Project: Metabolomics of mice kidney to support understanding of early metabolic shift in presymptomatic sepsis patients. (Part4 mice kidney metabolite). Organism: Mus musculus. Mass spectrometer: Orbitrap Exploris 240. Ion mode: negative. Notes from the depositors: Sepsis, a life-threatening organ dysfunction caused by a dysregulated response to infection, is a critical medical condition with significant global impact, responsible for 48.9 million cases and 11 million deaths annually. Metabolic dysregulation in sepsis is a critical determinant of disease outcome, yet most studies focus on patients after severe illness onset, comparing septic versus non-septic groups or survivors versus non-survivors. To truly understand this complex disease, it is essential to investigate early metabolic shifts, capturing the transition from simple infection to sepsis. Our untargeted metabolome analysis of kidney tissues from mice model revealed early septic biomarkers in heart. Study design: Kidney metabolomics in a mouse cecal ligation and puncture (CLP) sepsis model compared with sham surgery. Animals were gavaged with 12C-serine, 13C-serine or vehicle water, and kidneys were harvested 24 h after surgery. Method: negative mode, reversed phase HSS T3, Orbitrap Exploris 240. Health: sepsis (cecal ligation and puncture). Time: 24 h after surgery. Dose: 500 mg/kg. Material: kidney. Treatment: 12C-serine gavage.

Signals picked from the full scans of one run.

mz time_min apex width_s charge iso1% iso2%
243.135 6.90 1.7e5 4 - - -
198.113 6.90 8.9e4 3 - - -
131.071 6.90 6.9e4 9 - - -
411.261 6.90 6.6e4 4 - - -
314.209 6.91 4.4e5 3 - - -
454.267 6.91 3.3e5 3 1 23 -
564.318 6.91 2.7e5 3 - - -
642.333 6.91 2.5e5 3 - - -
528.341 6.91 1.5e5 3 - - -
591.337 6.91 1.3e5 3 - - -
444.197 6.91 1.3e5 4 - - -
574.347 6.91 8.2e4 3 - - -
214.109 6.91 8.2e4 3 - - -
943.986 6.91 7.9e4 3 - - -
566.315 6.91 6.5e4 3 - - -
456.063 6.92 2.5e5 3 - - -
516.285 6.92 2.2e5 3 - - -
675.311 6.92 2.2e5 3 - - -
658.321 6.92 2.1e5 3 - - -
648.292 6.92 2.0e5 3 - - -
726.309 6.92 1.6e5 3 - - -
617.313 6.92 1.6e5 2 - - -
446.034 6.92 1.0e5 3 - - -
671.299 6.92 9.9e4 3 - - -
430.160 6.93 3.5e5 3 - - -
529.250 6.93 3.3e5 3 1 22 -
358.198 6.93 3.0e5 5 1 18 60
344.219 6.93 2.7e5 5 1 21 -
461.089 6.93 2.6e5 3 1 28 -
451.233 6.93 1.7e5 3 - - -
543.228 6.93 1.7e5 3 - - -
372.214 6.93 1.6e5 7 - - -
740.345 6.93 1.5e5 3 - - -
405.214 6.93 1.5e5 6 1 22 -
662.329 6.93 1.2e5 3 - - -
628.316 6.93 1.2e5 3 1 35 -
478.252 6.93 1.2e5 3 - - -
416.092 6.93 1.2e5 3 - - -
384.154 6.93 1.1e5 3 - - -
458.212 6.93 1.0e5 5 - - -
451.061 6.93 9.1e4 3 - - -
744.361 6.93 9.1e4 3 - - -
492.230 6.93 9.1e4 3 - - -
474.189 6.93 9.0e4 3 - - -
461.262 6.93 6.9e4 3 - - -
445.210 6.93 6.4e4 7 - - -
453.230 6.93 6.3e4 5 - - -
547.239 6.95 2.3e5 4 1 28 -
274.166 6.95 1.6e5 3 - - -
469.223 6.95 1.4e5 3 - - -
406.198 6.95 1.3e5 3 - - -
558.214 6.95 7.3e4 3 - - -
527.320 6.95 5.9e4 3 - - -
433.246 6.96 4.4e5 3 1 25 -
384.175 6.96 1.3e5 3 - - -
333.178 6.96 1.1e5 3 - - -
378.203 6.97 3.7e5 3 1 20 10
485.218 6.97 3.3e5 3 1 24 31
512.237 6.97 2.2e5 3 - - -
389.162 6.97 1.9e5 3 - - -
495.246 6.97 1.6e5 3 - - -
433.192 6.97 1.6e5 2 - - -
506.212 6.97 1.5e5 3 - - -
660.337 6.97 1.4e5 3 - - -
492.196 6.97 1.1e5 3 - - -
438.224 6.97 1.0e5 3 - - -
508.223 6.97 9.7e4 3 - - -
476.202 6.97 7.9e4 4 - - -
112.988 6.97 7.9e4 7 - - -
565.322 6.97 7.3e4 6 - - -
514.325 6.97 6.5e4 3 - - -
475.259 6.97 5.9e4 3 - - -
364.188 6.98 3.8e5 3 1 21 -
413.277 6.98 3.7e5 3 1 21 -
471.202 6.98 3.6e5 3 1 26 30
476.273 6.98 3.5e5 3 1 22 -
435.225 6.98 3.4e5 3 - - -
362.209 6.98 2.4e5 5 - - -
498.221 6.98 2.2e5 3 - - -
348.193 6.98 1.7e5 5 1 19 -
391.199 6.98 1.6e5 3 - - -
481.230 6.98 1.6e5 3 1 29 -
494.208 6.98 1.4e5 3 - - -
406.235 6.98 1.3e5 6 1 24 -
472.260 6.98 1.2e5 3 1 44 -
245.097 6.98 1.1e5 3 - - -
447.262 6.98 6.1e4 3 - - -
236.093 6.99 2.8e5 3 - - -
586.383 6.99 1.8e5 3 - - -
478.181 6.99 7.0e4 3 - - -
622.346 6.99 6.6e4 2 - - -
456.233 7.00 3.3e5 4 1 26 -
334.177 7.00 2.9e5 3 - - -
74.025 7.00 1.5e5 3 - - -
401.220 7.00 1.4e5 3 - - -
317.020 7.00 1.4e5 3 - - -
127.076 7.00 1.2e5 3 - - -
378.217 7.00 1.2e5 3 1 24 36
318.192 7.00 1.2e5 3 - - -
272.023 7.00 1.1e5 2 - - -
827.945 7.00 1.0e5 3 2 83 -
608.331 7.00 1.0e5 3 - - -
240.085 7.00 9.8e4 3 - - -
199.043 7.00 8.7e4 3 - - -
303.135 7.00 8.4e4 3 - - -
255.020 7.00 7.9e4 3 - - -
776.882 7.00 7.7e4 3 - - -
405.235 7.00 7.4e4 3 - - -
456.283 7.00 7.0e4 5 - - -
301.026 7.00 6.8e4 2 - - -
503.309 7.00 6.8e4 3 - - -
520.292 7.00 6.4e4 6 1 40 -
196.025 7.00 6.4e4 3 - - -
536.289 7.00 5.6e4 3 - - -
350.151 7.01 4.3e5 3 1 19 -
244.985 7.01 2.2e5 4 - - -
180.989 7.01 1.0e5 4 - - -
598.307 7.01 1.0e5 7 1 36 -
103.040 7.01 7.0e4 4 - - -
443.288 7.01 5.9e4 3 - - -
644.345 7.02 1.8e5 3 - - -
529.249 7.02 1.3e5 3 - - -
519.207 7.02 8.3e4 3 - - -
143.071 7.02 6.4e4 2 - - -
614.302 7.02 6.1e4 3 - - -
457.267 7.02 5.7e4 4 - - -
485.187 7.03 1.2e5 3 - - -
439.293 7.03 1.1e5 5 1 26 -
445.249 7.03 5.9e4 5 - - -
374.212 7.05 3.7e5 3 1 19 -
488.205 7.05 1.8e5 3 - - -
559.242 7.05 1.7e5 5 - - -
508.245 7.05 6.7e4 3 - - -
410.189 7.05 6.7e4 3 - - -
491.254 7.05 6.3e4 5 1 28 -
557.330 7.06 3.2e5 3 1 28 -
624.323 7.06 1.1e5 3 - - -
273.146 7.06 7.1e4 3 - - -
547.311 7.06 6.0e4 6 - - -
157.087 7.06 5.9e4 3 - - -
334.036 7.06 5.8e4 3 - - -
745.339 7.06 5.7e4 3 - - -
376.224 7.07 1.5e5 6 1 22 -
392.183 7.07 1.0e5 3 - - -
217.108 7.07 9.7e4 5 - - -
182.989 7.07 8.3e4 7 - - -
514.325 7.07 7.7e4 3 - - -
443.215 7.07 7.4e4 3 - - -
487.306 7.07 6.7e4 2 - - -
546.307 7.07 6.1e4 4 - - -
405.214 7.08 1.1e5 3 1 23 -
463.220 7.08 1.1e5 3 - - -
364.188 7.08 6.3e4 3 - - -
285.080 7.08 6.0e4 3 - - -
447.261 7.09 1.2e5 4 1 19 -
230.986 7.09 1.1e5 3 - - -
255.087 7.09 9.2e4 3 - - -
754.406 7.09 8.0e4 3 - - -
518.335 7.09 6.9e4 3 - - -
528.286 7.09 6.8e4 3 - - -
348.193 7.09 6.6e4 2 - - -
561.255 7.10 3.7e5 4 1 26 6
356.255 7.10 2.9e5 8 1 22 -
483.239 7.10 2.1e5 5 1 24 33
493.267 7.10 1.8e5 4 1 26 -
510.257 7.10 1.5e5 4 1 25 -
144.045 7.10 1.3e5 3 - - -
378.203 7.10 7.9e4 4 - - -
506.245 7.10 7.4e4 4 1 46 -
825.419 7.10 7.3e4 3 2 72 -
227.093 7.11 2.5e5 3 - - -
261.134 7.11 2.3e5 3 - - -
214.109 7.11 8.1e4 3 - - -
627.355 7.12 1.0e5 3 - - -
656.295 7.12 8.0e4 3 - - -
541.286 7.13 1.3e5 5 - - -
556.336 7.13 8.7e4 3 - - -
463.270 7.13 6.9e4 4 - - -
440.219 7.13 6.6e4 3 - - -
112.989 7.13 6.4e4 7 - - -
443.288 7.15 6.3e4 3 - - -
627.298 7.16 1.0e5 3 - - -
513.304 7.16 9.8e4 3 - - -
549.282 7.16 8.1e4 3 - - -
576.300 7.16 6.1e4 3 - - -
435.210 7.17 1.2e5 3 - - -
498.330 7.17 1.1e5 3 - - -
408.191 7.17 1.1e5 3 - - -
520.278 7.17 7.6e4 3 - - -
626.339 7.17 7.6e4 3 - - -
92.920 7.17 6.9e4 60 - - -
490.217 7.18 2.2e5 3 1 21 -
470.249 7.18 1.7e5 7 1 20 -
116.035 7.18 6.4e4 3 - - -
239.092 7.19 3.2e5 4 1 13 -
125.873 7.19 2.5e5 31 - - -
388.245 7.19 7.4e4 3 - - -
415.236 7.19 6.9e4 3 - - -
342.240 7.19 6.7e4 3 - - -
527.270 7.20 2.6e5 3 1 26 -
449.254 7.20 1.4e5 3 - - -
459.283 7.20 1.0e5 3 - - -
476.273 7.20 9.5e4 3 - - -
413.277 7.20 8.8e4 4 - - -
727.332 7.20 8.7e4 3 - - -
672.322 7.20 7.2e4 3 1 30 -
529.250 7.21 1.2e5 3 - - -
451.233 7.21 7.5e4 3 - - -
415.256 7.21 6.9e4 3 - - -
671.319 7.21 6.0e4 5 - - -
543.265 7.22 1.1e5 3 - - -
386.230 7.22 5.8e4 3 - - -
406.198 7.23 1.6e5 3 1 26 -
575.270 7.23 1.2e5 3 1 28 -
249.958 7.23 9.9e4 2 - - -
507.282 7.23 7.3e4 3 - - -
524.273 7.23 7.2e4 3 - - -
497.254 7.23 6.3e4 2 - - -
807.900 7.23 5.6e4 3 2 68 -
211.098 7.24 2.8e5 4 1 14 -
183.005 7.24 1.3e5 3 - - -
167.108 7.24 7.3e4 4 - - -
360.239 7.24 6.9e4 2 - - -
504.233 7.24 6.5e4 6 - - -
390.240 7.26 2.4e5 4 1 21 -
484.153 7.26 2.0e5 3 - - -
185.082 7.26 1.3e5 5 - - -
249.032 7.26 8.8e4 3 - - -
635.338 7.26 5.9e4 6 - - -
299.935 7.27 2.6e5 3 - - -
301.931 7.27 1.1e5 3 - - -
372.214 7.27 9.7e4 4 - - -
243.124 7.27 7.1e4 11 - - -
755.364 7.27 5.8e4 3 - - -
270.020 7.28 1.8e5 3 - - -
247.963 7.28 8.3e4 3 - - -
471.282 7.28 7.6e4 4 - - -
299.096 7.28 6.4e4 3 - - -
339.956 7.29 3.2e5 3 1 21 -
241.039 7.29 2.4e5 3 - - -
332.020 7.29 1.5e5 3 - - -
125.097 7.29 1.4e5 3 - - -
329.927 7.29 1.2e5 3 - - -
209.080 7.29 1.0e5 3 - - -
224.027 7.29 8.7e4 3 - - -
225.025 7.29 7.6e4 3 - - -
287.023 7.29 7.2e4 3 - - -
89.024 7.30 4.4e5 21 - - -
186.114 7.30 1.9e5 3 - - -
255.070 7.31 6.3e4 3 - - -
555.302 7.32 2.2e5 3 - - -
503.251 7.32 1.9e5 3 1 27 -
348.051 7.32 1.7e5 3 - - -
487.314 7.32 1.4e5 3 - - -
477.286 7.32 1.2e5 3 - - -
504.304 7.32 9.5e4 3 - - -
338.023 7.32 8.9e4 3 - - -
441.309 7.32 7.6e4 2 - - -
362.031 7.32 5.8e4 3 - - -
271.166 7.33 5.8e4 3 - - -
734.409 7.35 1.1e5 3 - - -
717.394 7.35 1.1e5 3 - - -
145.087 7.35 6.6e4 3 - - -
303.145 7.36 6.3e4 3 - - -
214.145 7.37 2.0e5 3 - - -
656.295 7.37 1.4e5 3 - - -
402.261 7.37 1.1e5 5 - - -
542.303 7.37 9.5e4 3 - - -
356.255 7.37 7.9e4 5 - - -
601.286 7.37 6.0e4 3 - - -
578.279 7.38 7.0e4 3 - - -
253.192 7.39 3.4e5 3 - - -
236.096 7.39 2.8e5 3 - - -
357.196 7.39 1.2e5 3 - - -
255.062 7.39 1.0e5 3 - - -
371.255 7.39 7.3e4 3 - - -
199.098 7.39 6.4e4 4 - - -
385.961 7.40 2.2e5 3 1 22 -
625.430 7.40 2.0e5 3 1 32 -
241.039 7.40 1.8e5 3 - - -
671.436 7.40 1.3e5 3 - - -
739.423 7.40 1.2e5 3 - - -
688.427 7.40 1.0e5 3 1 36 -
241.073 7.40 8.6e4 3 - - -
224.027 7.40 8.2e4 3 - - -
225.025 7.40 6.9e4 3 - - -
287.198 7.41 3.1e5 3 1 14 -
661.406 7.41 1.1e5 3 - - -
185.082 7.41 1.1e5 4 - - -
309.101 7.42 4.4e5 3 1 11 -
101.934 7.45 3.1e5 16 - - -
416.277 7.46 7.9e4 4 - - -
370.271 7.46 6.3e4 4 - - -
431.030 7.46 6.1e4 3 - - -
299.027 7.47 2.5e5 3 1 22 19
386.230 7.48 1.3e5 3 - - -
500.223 7.48 9.4e4 3 - - -
165.979 7.49 2.0e5 3 - - -
159.103 7.49 8.4e4 3 - - -
168.103 7.51 6.0e4 3 - - -
241.039 7.51 5.7e4 3 - - -
435.958 7.52 7.6e4 3 - - -
271.155 7.54 1.1e5 3 - - -
185.118 7.54 8.5e4 4 - - -
655.368 7.54 6.4e4 3 - - -
269.085 7.54 6.1e4 3 - - -
518.179 7.55 1.6e5 3 - - -
188.951 7.55 1.1e5 3 - - -
144.962 7.55 8.6e4 3 - - -
467.182 7.55 7.5e4 3 - - -
440.163 7.55 6.1e4 3 - - -
228.161 7.56 3.1e5 3 - - -
190.949 7.56 7.0e4 3 - - -
250.976 7.58 1.9e5 3 - - -
134.988 7.58 1.3e5 3 - - -
417.213 7.58 1.2e5 3 1 22 -
345.155 7.59 1.4e5 3 - - -
287.150 7.59 7.9e4 3 - - -
152.035 7.59 7.3e4 3 - - -
200.129 7.60 1.0e5 3 - - -
221.082 7.64 9.1e4 3 - - -
299.198 7.68 3.7e5 3 1 16 -
431.229 7.68 2.3e5 4 1 22 -
413.192 7.68 7.0e4 4 - - -
125.873 7.69 3.1e5 6 - - -
373.045 7.69 5.7e4 6 - - -
329.085 7.70 1.4e5 3 - - -
316.875 7.70 6.4e4 78 - - -
283.101 7.71 6.2e4 3 - - -
199.134 7.72 2.0e5 3 - - -
387.099 7.72 1.7e5 3 - - -
371.104 7.72 1.2e5 3 - - -
173.118 7.72 1.1e5 3 - - -
342.101 7.72 6.8e4 3 - - -
125.873 7.73 4.4e5 4 - - -
298.047 7.73 1.9e5 3 - - -
281.027 7.73 1.5e5 3 - - -
299.044 7.73 1.5e5 3 - - -
315.058 7.73 1.3e5 3 - - -
405.942 7.73 1.1e5 3 - - -
223.028 7.73 1.0e5 3 - - -
429.051 7.73 8.4e4 3 - - -
227.129 7.73 6.6e4 3 - - -
426.968 7.76 8.5e4 3 - - -
416.207 7.76 6.2e4 3 - - -
348.220 7.76 5.8e4 3 - - -
115.921 7.78 2.7e5 32 - - -
83.931 7.78 9.8e4 68 - - -
198.932 7.78 6.5e4 59 - - -
442.167 7.78 5.7e4 13 - - -
459.980 7.79 1.9e5 3 - - -
253.144 7.79 9.8e4 3 - - -
197.963 7.80 1.1e5 98 - - -
394.890 7.82 3.7e5 87 - - -
381.987 7.82 3.4e5 3 - - -
363.925 7.82 1.8e5 3 - - -
371.958 7.82 1.4e5 3 - - -
365.921 7.82 1.1e5 3 - - -
370.003 7.82 1.1e5 3 - - -
355.028 7.82 1.1e5 3 - - -
462.877 7.82 1.0e5 63 - - -
447.980 7.82 9.4e4 3 - - -
377.947 7.82 8.4e4 3 - - -
386.931 7.82 7.3e4 3 - - -
530.866 7.82 6.6e4 75 - - -
451.969 7.83 2.1e5 3 - - -
321.982 7.83 1.8e5 3 - - -
427.989 7.83 1.0e5 3 - - -
239.060 7.83 8.9e4 3 - - -
229.144 7.86 1.1e5 3 - - -
315.182 7.90 1.1e5 3 - - -
396.891 7.90 1.0e5 78 - - -
420.250 7.91 2.2e5 3 - - -
437.240 7.91 1.3e5 3 - - -
459.980 7.91 7.9e4 3 - - -
374.245 7.91 6.7e4 3 - - -
472.834 7.92 3.2e5 86 - - -
462.805 7.93 6.3e4 18 - - -
446.906 7.95 7.1e4 68 - - -
428.069 7.97 2.1e5 3 - - -
239.067 7.97 9.2e4 5 - - -
223.134 7.97 7.8e4 3 - - -
523.774 7.97 6.3e4 11 - - -
362.941 7.97 6.2e4 32 - - -
209.923 7.97 6.0e4 9 - - -
438.098 7.98 1.8e5 3 - - -
407.169 7.98 9.7e4 3 - - -
180.067 7.98 7.5e4 2 - - -
384.935 7.98 6.8e4 46 - - -
430.067 7.98 6.6e4 3 - - -
792.689 7.99 9.8e4 62 - - -
435.206 7.99 9.2e4 5 - - -
514.893 8.00 6.2e4 62 - - -
316.948 8.01 1.2e5 82 - - -
129.976 8.01 1.1e5 74 - - -
194.924 8.01 7.0e4 62 - - -
239.129 8.02 2.4e5 3 - - -
98.939 8.02 2.0e5 26 - - -
145.924 8.02 1.7e5 38 - - -
397.138 8.02 8.5e4 19 - - -
